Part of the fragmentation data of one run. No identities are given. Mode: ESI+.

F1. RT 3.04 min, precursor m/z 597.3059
small peaks (<10%): 534.312
mid-size peaks (10-30%): 59.063; 263.238; 281.252; 537.272; 543.484; 544.478; 561.486; 562.474; 579.465; 579.487; 595.581
big peaks (>30%): 455.147; 597.302

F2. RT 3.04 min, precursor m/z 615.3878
small peaks (<10%): 199.022; 245.226; 246.230; 263.237; 264.239; 562.475; 562.500; 598.519
mid-size peaks (10-30%): 281.244; 282.251; 317.268; 318.271; 580.507
big peaks (>30%): 615.392

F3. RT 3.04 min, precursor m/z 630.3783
small peaks (<10%): 88.110; 133.064; 263.141; 307.118; 397.210
mid-size peaks (10-30%): 100.114; 119.086
big peaks (>30%): 531.271; 630.384

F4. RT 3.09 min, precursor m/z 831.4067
small peaks (<10%): 813.556
mid-size peaks (10-30%): 301.140
big peaks (>30%): 553.254; 831.408

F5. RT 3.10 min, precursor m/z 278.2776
small peaks (<10%): 107.069; 205.081; 205.093
mid-size peaks (10-30%): 115.078; 218.049; 243.122
big peaks (>30%): 98.976; 149.023; 158.010; 218.069

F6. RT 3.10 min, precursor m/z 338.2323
small peaks (<10%): 321.193
mid-size peaks (10-30%): 60.066; 60.083
big peaks (>30%): 59.062

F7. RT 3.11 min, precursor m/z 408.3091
small peaks (<10%): 206.156; 222.181; 261.148; 266.165; 391.354
mid-size peaks (10-30%): 167.032; 279.160; 362.304; 406.282
big peaks (>30%): 149.022; 221.175; 250.182; 391.286; 408.311

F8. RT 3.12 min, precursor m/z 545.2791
small peaks (<10%): 165.031; 379.109
mid-size peaks (10-30%): 183.042; 229.001
big peaks (>30%): 435.172; 545.280

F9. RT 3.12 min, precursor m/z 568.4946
small peaks (<10%): 265.214; 279.246; 401.344; 417.365; 465.248; 469.443; 479.409; 497.439
mid-size peaks (10-30%): 487.459; 497.423
big peaks (>30%): 515.451; 533.455; 551.463; 568.488

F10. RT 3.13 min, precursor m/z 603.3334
mid-size peaks (10-30%): 59.062; 325.214; 325.282; 435.154; 435.173; 435.197; 439.221; 541.228; 543.276; 545.207; 585.447; 586.309
big peaks (>30%): 323.279; 483.222

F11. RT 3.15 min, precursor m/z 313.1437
small peaks (<10%): 59.061; 65.039; 95.086; 109.098; 222.114; 239.067; 263.240; 281.249; 296.196
mid-size peaks (10-30%): 295.202
big peaks (>30%): 91.054; 149.021; 205.085; 313.144

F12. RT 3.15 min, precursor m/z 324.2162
small peaks (<10%): 141.057; 279.100; 307.151; 307.178; 307.197
mid-size peaks (10-30%): 205.080; 205.090; 289.164
big peaks (>30%): 149.022; 279.160

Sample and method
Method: positive mode QTOF
Run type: pooled QC
Title: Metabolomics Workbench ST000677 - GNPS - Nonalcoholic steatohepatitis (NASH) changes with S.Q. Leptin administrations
